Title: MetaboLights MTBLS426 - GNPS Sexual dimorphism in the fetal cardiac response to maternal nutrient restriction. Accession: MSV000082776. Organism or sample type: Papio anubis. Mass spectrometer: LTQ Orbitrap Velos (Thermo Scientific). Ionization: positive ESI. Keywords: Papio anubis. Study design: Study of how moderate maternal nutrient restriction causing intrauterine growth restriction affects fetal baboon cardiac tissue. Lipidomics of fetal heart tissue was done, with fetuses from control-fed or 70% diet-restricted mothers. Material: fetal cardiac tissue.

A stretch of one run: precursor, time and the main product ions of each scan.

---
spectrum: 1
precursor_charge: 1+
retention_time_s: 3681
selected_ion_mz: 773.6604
mz: [184.0351, 185.0388, 650.7692, 731.6937, 756.8476]
rel: [1.00, 0.13, 0.06, 0.10, 0.09]

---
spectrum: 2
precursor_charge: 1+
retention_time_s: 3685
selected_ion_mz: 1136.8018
mz: [632.7128, 650.7038, 794.6998, 956.7836, 974.8432, 1118.9015]
rel: [0.75, 0.09, 0.09, 0.21, 0.13, 1.00]

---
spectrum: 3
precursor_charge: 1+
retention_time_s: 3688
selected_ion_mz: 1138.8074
mz: [632.7875, 633.7834, 634.7617, 651.9174, 652.8525, 796.8528, 814.7023, 958.0841, 958.9121, 975.8964, 976.9270, 1120.9563]
rel: [0.22, 0.30, 0.36, 0.04, 0.09, 0.06, 0.05, 0.06, 0.12, 0.06, 0.11, 1.00]

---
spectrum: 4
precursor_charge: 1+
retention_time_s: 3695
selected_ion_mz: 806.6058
mz: [184.0627, 361.3423, 392.3855, 415.3760, 446.4393, 665.7003, 747.6843, 788.7602]
rel: [0.05, 0.18, 0.46, 0.19, 1.00, 0.10, 0.11, 0.18]

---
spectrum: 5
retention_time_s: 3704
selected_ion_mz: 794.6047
mz: [184.0620, 526.4506, 653.7372, 734.7330, 735.6935]
rel: [1.00, 0.11, 0.28, 0.28, 0.39]

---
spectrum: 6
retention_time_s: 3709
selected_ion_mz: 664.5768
mz: [341.3918, 343.3709, 551.4735, 552.4578, 607.6597, 608.5637, 629.6666, 646.7437, 647.7079]
rel: [0.06, 0.07, 0.04, 0.17, 0.17, 1.00, 0.11, 0.08, 0.35]

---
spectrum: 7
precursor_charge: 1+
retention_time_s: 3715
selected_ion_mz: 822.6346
mz: [184.0041, 554.5432, 639.7097, 681.6570, 762.7469, 763.7426]
rel: [1.00, 0.07, 0.07, 0.08, 0.35, 0.92]

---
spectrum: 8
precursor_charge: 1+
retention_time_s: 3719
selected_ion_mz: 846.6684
mz: [184.0302, 661.7689, 662.6838, 705.6722, 786.9122, 787.7725, 788.7994, 803.7341, 829.1218]
rel: [0.19, 1.00, 0.04, 0.08, 0.07, 0.45, 0.22, 0.12, 0.05]

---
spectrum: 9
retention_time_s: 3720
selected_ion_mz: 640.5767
mz: [283.2878, 337.3385, 338.2708, 339.3034, 341.3272, 342.3052, 343.3393, 605.6161, 622.8638, 623.6489]
rel: [0.08, 0.16, 0.31, 0.23, 0.25, 0.54, 0.36, 1.00, 0.08, 0.39]

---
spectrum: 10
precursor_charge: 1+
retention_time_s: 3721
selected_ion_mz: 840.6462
mz: [183.9823, 655.6738, 781.6708]
rel: [1.00, 0.30, 0.18]

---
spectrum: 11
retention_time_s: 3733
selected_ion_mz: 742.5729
mz: [183.9874, 337.3619, 406.3566, 502.3964, 587.6323, 601.6115, 683.6159]
rel: [1.00, 0.05, 0.67, 0.10, 0.13, 0.13, 0.14]

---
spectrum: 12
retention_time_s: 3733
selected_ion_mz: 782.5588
mz: [146.9818, 184.0732, 391.3205, 599.4992, 723.4833, 782.5649]
rel: [0.08, 1.00, 0.23, 0.11, 0.07, 0.07]

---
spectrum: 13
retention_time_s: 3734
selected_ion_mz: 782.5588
mz: [184.0216, 364.3210, 390.3822, 391.4179, 392.3731, 393.3815, 446.4313, 599.6266, 641.7352, 722.7371, 723.6469, 764.7625]
rel: [0.37, 0.06, 0.11, 0.31, 0.84, 0.09, 0.13, 0.16, 0.41, 0.35, 1.00, 0.14]

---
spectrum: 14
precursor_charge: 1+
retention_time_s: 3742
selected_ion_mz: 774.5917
mz: [184.0182, 185.0071, 505.4678, 633.7318, 731.7714]
rel: [0.93, 0.17, 0.05, 1.00, 0.06]

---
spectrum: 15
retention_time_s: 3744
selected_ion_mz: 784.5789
mz: [184.0030, 392.3312, 393.3360, 483.4478, 511.4672, 579.6998, 600.6115, 601.5999, 643.6976, 723.6361, 724.6179, 725.6042, 749.6625]
rel: [1.00, 0.12, 0.14, 0.08, 0.06, 0.05, 0.05, 0.10, 0.10, 0.04, 0.36, 0.59, 0.05]

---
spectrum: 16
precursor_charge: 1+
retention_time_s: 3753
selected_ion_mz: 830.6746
mz: [184.0485, 504.3767, 528.8173, 645.6418, 647.6448, 688.4860, 689.7556, 770.6815, 771.6359, 772.8192, 787.7550, 792.6274, 801.4005, 812.0587, 812.8430, 813.8064, 821.2346, 822.2203]
rel: [0.95, 0.19, 0.44, 0.19, 0.43, 0.19, 0.61, 0.25, 1.00, 0.39, 0.77, 0.30, 0.31, 0.20, 0.57, 0.23, 0.40, 0.55]

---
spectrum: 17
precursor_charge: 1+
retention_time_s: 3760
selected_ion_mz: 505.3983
mz: [125.0858, 150.9827, 155.0767, 189.1825, 275.2675, 309.3115, 313.3018, 446.1164, 446.8149, 447.4858, 455.5374, 461.5525, 462.3457, 469.6753, 486.5065, 487.5557, 488.4324, 497.2181]
rel: [0.10, 0.06, 0.06, 0.06, 0.07, 0.07, 0.11, 0.42, 0.05, 0.27, 0.06, 0.17, 0.05, 0.13, 0.06, 1.00, 0.23, 0.29]

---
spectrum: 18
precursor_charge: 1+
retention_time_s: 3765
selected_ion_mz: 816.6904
mz: [124.9998, 184.0732, 185.0768, 186.0776]
rel: [0.04, 1.00, 0.28, 0.18]

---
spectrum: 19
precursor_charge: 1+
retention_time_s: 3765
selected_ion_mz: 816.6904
mz: [183.9984, 185.0009, 185.9896, 757.5826, 798.8450]
rel: [1.00, 0.33, 0.23, 0.30, 0.29]

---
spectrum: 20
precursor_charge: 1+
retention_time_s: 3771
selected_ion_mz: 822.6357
mz: [183.9938, 508.3533, 554.4435, 681.7556, 762.7754, 763.7213, 779.7744]
rel: [1.00, 0.05, 0.17, 0.05, 0.06, 0.22, 0.07]

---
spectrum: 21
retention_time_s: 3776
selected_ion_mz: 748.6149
mz: [184.0452, 185.0269, 186.0327, 364.3141, 385.4400, 607.7355, 730.7820]
rel: [1.00, 0.18, 0.06, 0.19, 0.06, 0.40, 0.04]

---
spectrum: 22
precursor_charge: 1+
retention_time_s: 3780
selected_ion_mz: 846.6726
mz: [104.1067, 120.9660, 146.9817, 164.0082, 184.0731, 264.2682, 522.3286, 522.8292, 612.6070, 613.6089, 683.5977, 705.5778, 787.5544]
rel: [0.06, 0.05, 0.07, 0.08, 1.00, 0.05, 0.08, 0.10, 0.08, 0.06, 0.05, 0.22, 0.06]

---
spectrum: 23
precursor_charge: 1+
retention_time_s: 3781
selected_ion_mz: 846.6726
mz: [184.0730, 521.7117, 531.2530, 532.0944, 613.8052, 630.7276, 631.7630, 661.7321, 705.7064, 723.7422, 786.7477, 787.6778, 788.7747, 803.7625, 817.0194, 828.7028, 837.4785, 838.2911]
rel: [0.12, 0.06, 0.13, 0.13, 0.06, 0.23, 0.14, 1.00, 0.42, 0.07, 0.06, 0.73, 0.16, 0.37, 0.10, 0.18, 0.66, 0.27]

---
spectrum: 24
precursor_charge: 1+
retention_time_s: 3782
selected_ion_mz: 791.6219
mz: [184.0732, 185.0769, 186.0777, 650.5219]
rel: [1.00, 0.29, 0.18, 0.05]

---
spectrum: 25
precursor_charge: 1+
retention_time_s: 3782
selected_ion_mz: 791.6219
mz: [184.0319, 184.9999, 186.0130, 606.6777, 649.6791, 650.6844, 732.6821, 747.6530, 748.6823, 761.8452, 773.8351]
rel: [1.00, 0.35, 0.20, 0.28, 0.07, 0.19, 0.05, 0.07, 0.10, 0.07, 0.10]

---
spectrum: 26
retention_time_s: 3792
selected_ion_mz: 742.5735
mz: [184.0119, 502.4171, 601.6266, 683.6226]
rel: [1.00, 0.08, 0.16, 0.11]

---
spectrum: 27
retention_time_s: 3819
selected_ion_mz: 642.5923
mz: [339.3595, 342.3979, 355.3788, 369.3925, 383.2845, 397.4514, 495.4864, 507.6708, 523.5572, 537.5605, 565.7233, 584.7694, 598.2983, 599.5701, 606.1013, 607.6977, 624.6596, 625.7318]
rel: [0.10, 0.28, 0.12, 0.16, 0.20, 0.19, 0.08, 0.08, 0.09, 0.31, 0.08, 0.08, 0.06, 0.08, 0.07, 0.80, 0.67, 1.00]

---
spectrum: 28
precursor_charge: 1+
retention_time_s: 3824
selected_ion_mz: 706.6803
mz: [184.0238, 392.3766, 393.4454, 394.4271, 407.4485, 409.4689, 565.7383, 579.4943, 580.5824, 601.6324, 630.8179, 648.7195, 650.3899, 670.8541, 671.7505, 688.7661, 689.7429, 698.2805]
rel: [0.60, 0.06, 0.21, 0.07, 0.20, 0.15, 0.27, 0.08, 0.29, 0.25, 0.86, 1.00, 0.06, 0.06, 0.10, 0.37, 0.25, 0.05]

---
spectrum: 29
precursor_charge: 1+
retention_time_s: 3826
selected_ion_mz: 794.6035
mz: [146.9819, 184.0732, 307.2996, 589.5555, 611.5383, 735.5297]
rel: [0.23, 1.00, 0.08, 0.05, 0.05, 0.24]

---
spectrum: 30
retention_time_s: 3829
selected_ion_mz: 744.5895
mz: [184.0257, 406.3848, 504.4700, 603.6788]
rel: [1.00, 0.16, 0.08, 0.30]

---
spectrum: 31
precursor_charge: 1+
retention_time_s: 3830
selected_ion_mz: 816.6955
mz: [184.0023, 185.0069, 185.9717, 757.6478, 798.7792]
rel: [1.00, 0.22, 0.10, 0.28, 0.23]

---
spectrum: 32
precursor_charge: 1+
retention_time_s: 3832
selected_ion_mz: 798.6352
mz: [184.0558, 530.5272, 657.6874, 738.7305, 739.6806]
rel: [1.00, 0.06, 0.06, 0.18, 0.11]

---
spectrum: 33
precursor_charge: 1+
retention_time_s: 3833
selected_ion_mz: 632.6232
mz: [264.3172, 265.3235, 266.3055, 282.3261, 283.3390, 601.7641, 602.7814, 613.8079, 614.7847, 615.7296]
rel: [0.31, 0.40, 0.12, 0.05, 0.04, 0.05, 0.12, 0.26, 1.00, 0.04]

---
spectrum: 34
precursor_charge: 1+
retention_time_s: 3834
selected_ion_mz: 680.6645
mz: [263.2469, 379.4117, 381.4694, 383.4686, 407.4471, 412.3861, 426.3994, 535.6860, 547.7206, 575.7019, 603.8781, 604.8423, 622.8038, 624.5504, 645.8400, 662.8049, 663.7122, 664.8632]
rel: [0.08, 0.23, 0.30, 1.00, 0.46, 0.08, 0.08, 0.10, 0.08, 0.71, 0.15, 0.23, 0.31, 0.19, 0.30, 0.80, 0.45, 0.09]

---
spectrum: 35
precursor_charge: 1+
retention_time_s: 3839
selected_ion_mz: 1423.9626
mz: [301.7890, 573.5973, 599.7291, 631.6093, 656.5605, 667.5779, 797.6962, 832.6976, 877.7894, 975.7865, 989.7972, 1063.7888, 1161.6768, 1308.3138, 1321.3499, 1378.9415, 1379.6553, 1406.1760]
rel: [0.18, 0.62, 1.00, 0.19, 0.29, 0.19, 0.21, 0.17, 0.20, 0.20, 0.18, 0.20, 0.29, 0.18, 0.20, 0.18, 0.17, 0.50]

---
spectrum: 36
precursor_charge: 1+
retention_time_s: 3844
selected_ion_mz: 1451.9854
mz: [599.6418, 600.7086, 601.6630, 1017.0250, 1189.1510, 1189.9099, 1433.2955, 1434.1852]
rel: [0.71, 1.00, 0.33, 0.10, 0.06, 0.04, 0.08, 0.09]

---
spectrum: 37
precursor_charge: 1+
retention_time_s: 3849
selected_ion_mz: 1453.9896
mz: [599.6052, 600.6775, 601.7092, 602.6050, 725.5342, 855.6364, 871.7168, 883.0553, 971.9231, 1190.8649, 1191.8269, 1201.4786, 1218.9415, 1339.2109, 1354.1011, 1393.9696, 1435.2933, 1436.1741]
rel: [0.25, 0.93, 0.84, 0.54, 0.22, 0.65, 0.34, 0.23, 0.29, 0.39, 0.29, 0.30, 0.42, 0.33, 0.20, 0.42, 0.23, 1.00]

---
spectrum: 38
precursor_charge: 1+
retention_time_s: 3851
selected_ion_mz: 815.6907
mz: [184.0225, 185.0323, 186.0407, 797.8853]
rel: [1.00, 0.17, 0.06, 0.22]

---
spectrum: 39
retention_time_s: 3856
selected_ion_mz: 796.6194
mz: [183.9922, 184.9748, 528.4776, 613.7266, 655.6483, 736.6993, 737.6851]
rel: [1.00, 0.06, 0.05, 0.04, 0.12, 0.33, 0.27]

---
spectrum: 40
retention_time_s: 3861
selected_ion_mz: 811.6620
mz: [184.0345, 185.0141, 627.6911, 628.7779, 750.9098, 751.7418, 752.7049, 793.8519]
rel: [1.00, 0.06, 0.08, 0.08, 0.07, 0.96, 0.62, 0.17]

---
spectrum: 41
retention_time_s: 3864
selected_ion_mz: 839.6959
mz: [184.0328, 654.7557, 698.8350, 762.8672, 780.7852, 792.7284, 821.8577]
rel: [1.00, 0.11, 0.05, 0.06, 0.12, 0.13, 0.32]

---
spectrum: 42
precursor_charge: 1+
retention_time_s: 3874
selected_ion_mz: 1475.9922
mz: [599.5765, 600.5823, 601.6248, 602.6630, 603.7489, 857.6650, 858.5844, 873.6738, 874.5876, 875.6787, 876.6263, 877.5894]
rel: [0.17, 0.30, 0.42, 0.20, 0.05, 0.05, 0.05, 0.15, 0.63, 0.97, 1.00, 0.46]

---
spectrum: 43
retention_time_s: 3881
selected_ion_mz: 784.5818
mz: [184.0156, 392.3792, 393.3972, 448.4399, 724.7184, 725.6684, 766.8465]
rel: [1.00, 0.23, 0.10, 0.09, 0.18, 0.25, 0.08]

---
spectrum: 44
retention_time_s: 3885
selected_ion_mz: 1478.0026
mz: [600.8034, 601.5906, 602.6633, 603.6976, 604.5739, 746.6967, 772.6063, 873.6138, 874.6671, 875.7927, 876.7227, 877.6667, 878.6514, 879.5482, 909.8151, 1304.8110, 1405.4662, 1460.1434]
rel: [0.17, 0.21, 0.31, 0.30, 0.23, 0.12, 0.18, 0.14, 0.29, 0.39, 1.00, 0.75, 0.34, 0.29, 0.15, 0.15, 0.15, 0.60]

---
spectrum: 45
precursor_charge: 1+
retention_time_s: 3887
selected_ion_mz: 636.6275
mz: [454.4119, 578.4939, 581.4581, 618.6848, 619.6769, 628.2785]
rel: [0.04, 0.06, 0.15, 1.00, 0.24, 0.12]

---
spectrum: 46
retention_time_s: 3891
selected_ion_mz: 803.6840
mz: [183.9928, 185.0094, 185.9657, 661.7739, 662.7478, 784.8483, 785.8304]
rel: [1.00, 0.21, 0.05, 0.05, 0.75, 0.08, 0.17]

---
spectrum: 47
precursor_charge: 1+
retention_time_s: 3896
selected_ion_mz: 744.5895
mz: [184.0216, 311.3338, 504.4254, 603.6468]
rel: [1.00, 0.11, 0.08, 0.23]

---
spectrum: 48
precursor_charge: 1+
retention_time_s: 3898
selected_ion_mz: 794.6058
mz: [184.0136, 493.4772, 526.5188, 653.7126, 734.8022, 735.6992]
rel: [0.80, 0.08, 0.08, 0.28, 0.06, 1.00]

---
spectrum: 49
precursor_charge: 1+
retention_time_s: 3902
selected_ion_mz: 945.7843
mz: [769.8428, 851.9175, 857.6508, 869.8234, 910.0447, 927.5079, 928.1302, 929.0466]
rel: [0.04, 0.09, 0.06, 0.08, 0.05, 0.26, 1.00, 0.10]

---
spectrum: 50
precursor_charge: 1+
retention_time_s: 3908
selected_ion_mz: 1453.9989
mz: [599.6826, 600.6610, 601.7428, 602.7019, 603.7887, 855.7671, 881.6074, 1018.0315, 1116.0463, 1188.9532, 1220.3247, 1293.2765, 1355.4670, 1356.5256, 1395.7653, 1418.3917, 1435.5063, 1436.4104]
rel: [0.22, 0.73, 1.00, 0.93, 0.37, 0.12, 0.16, 0.12, 0.13, 0.08, 0.19, 0.09, 0.18, 0.11, 0.12, 0.11, 0.18, 0.23]

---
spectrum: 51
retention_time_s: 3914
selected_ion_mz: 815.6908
mz: [184.0496, 185.0155, 186.0217, 797.8354]
rel: [1.00, 0.17, 0.06, 0.24]

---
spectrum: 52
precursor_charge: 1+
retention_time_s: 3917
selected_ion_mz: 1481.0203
mz: [591.5472, 599.7531, 665.5219, 721.0888, 852.9105, 858.4823, 873.7855, 877.6716, 882.0610, 883.3632, 980.1625, 1006.2761, 1062.2572, 1114.1666, 1153.2899, 1335.2910, 1421.4185, 1463.4194]
rel: [0.41, 0.26, 0.23, 0.27, 0.36, 0.79, 0.63, 0.36, 1.00, 0.86, 0.40, 0.52, 0.44, 0.42, 0.45, 0.64, 0.24, 0.33]

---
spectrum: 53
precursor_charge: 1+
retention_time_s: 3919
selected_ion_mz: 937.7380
mz: [532.5633, 551.6339, 639.5428, 653.7474, 654.5908, 656.6031, 657.6417, 685.5225, 861.7308, 870.7266, 876.8357, 877.7440, 878.7907, 879.9626, 901.9474, 918.9387, 919.9276, 920.9706]
rel: [0.05, 0.04, 0.05, 0.07, 0.07, 0.04, 0.05, 0.05, 0.05, 0.05, 0.12, 1.00, 0.07, 0.10, 0.06, 0.17, 0.25, 0.11]

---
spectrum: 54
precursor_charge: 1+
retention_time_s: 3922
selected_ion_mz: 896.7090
mz: [197.1217, 307.9480, 490.5442, 492.5966, 601.7307, 613.7574, 615.7083, 616.5645, 711.9153, 713.6271, 811.8969, 836.7512, 837.7287, 838.7493, 861.9025, 878.3407, 879.1318, 879.9205]
rel: [0.26, 0.14, 0.26, 0.21, 0.12, 0.13, 0.16, 0.11, 0.21, 0.17, 0.11, 0.24, 0.35, 0.14, 1.00, 0.17, 0.47, 0.55]

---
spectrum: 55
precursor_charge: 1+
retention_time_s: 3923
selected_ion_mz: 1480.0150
mz: [577.5450, 602.5576, 605.6558, 746.8668, 770.5261, 855.5909, 875.5011, 878.5653, 880.5525, 881.5874, 896.7297, 897.6138, 948.8746, 1248.4397, 1406.3342, 1418.3768, 1419.8157, 1462.2965]
rel: [0.45, 0.27, 0.31, 0.36, 0.27, 0.29, 0.44, 0.80, 0.43, 0.35, 0.26, 1.00, 0.30, 0.37, 0.30, 0.36, 0.40, 0.63]

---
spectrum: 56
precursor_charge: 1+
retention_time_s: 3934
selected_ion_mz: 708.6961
mz: [407.4283, 409.4517, 411.4451, 437.4581, 575.5942, 584.7010, 603.6840, 632.8150, 650.6895, 663.4868, 690.8501, 691.6827]
rel: [0.22, 0.38, 0.27, 0.05, 0.07, 0.04, 0.49, 0.66, 1.00, 0.45, 0.14, 0.17]

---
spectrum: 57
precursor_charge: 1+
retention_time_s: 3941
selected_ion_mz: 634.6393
mz: [252.2685, 253.2720, 264.2686, 265.2719, 266.2740, 282.2792, 283.2824, 284.2853, 368.3885, 616.6349]
rel: [0.10, 0.12, 0.74, 1.00, 0.28, 0.17, 0.23, 0.07, 0.08, 0.16]

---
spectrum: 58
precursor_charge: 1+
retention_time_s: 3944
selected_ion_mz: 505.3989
mz: [95.0850, 97.1008, 109.1007, 123.1166, 149.8102, 163.0155, 179.1780, 256.0817, 363.0929, 385.9459, 391.8471, 438.4493, 486.1511]
rel: [1.00, 0.43, 0.61, 0.65, 0.30, 0.37, 0.31, 0.29, 0.37, 0.29, 0.34, 0.28, 0.31]

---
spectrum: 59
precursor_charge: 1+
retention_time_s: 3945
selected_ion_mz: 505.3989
mz: [109.0545, 151.1091, 193.1952, 199.1516, 249.2079, 387.3860, 391.3277, 417.3349, 439.7186, 446.4116, 447.4832, 459.6896, 462.4959, 469.5478, 487.5876, 488.4445, 496.2437, 497.2783]
rel: [0.06, 0.07, 0.05, 0.05, 0.07, 0.09, 0.06, 0.06, 0.08, 0.13, 0.10, 0.07, 0.06, 0.13, 1.00, 0.43, 0.10, 0.07]

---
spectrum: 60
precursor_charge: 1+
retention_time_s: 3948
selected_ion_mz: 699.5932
mz: [269.2804, 357.3004, 375.2672, 429.3575, 681.6240]
rel: [0.06, 0.50, 0.14, 1.00, 0.41]
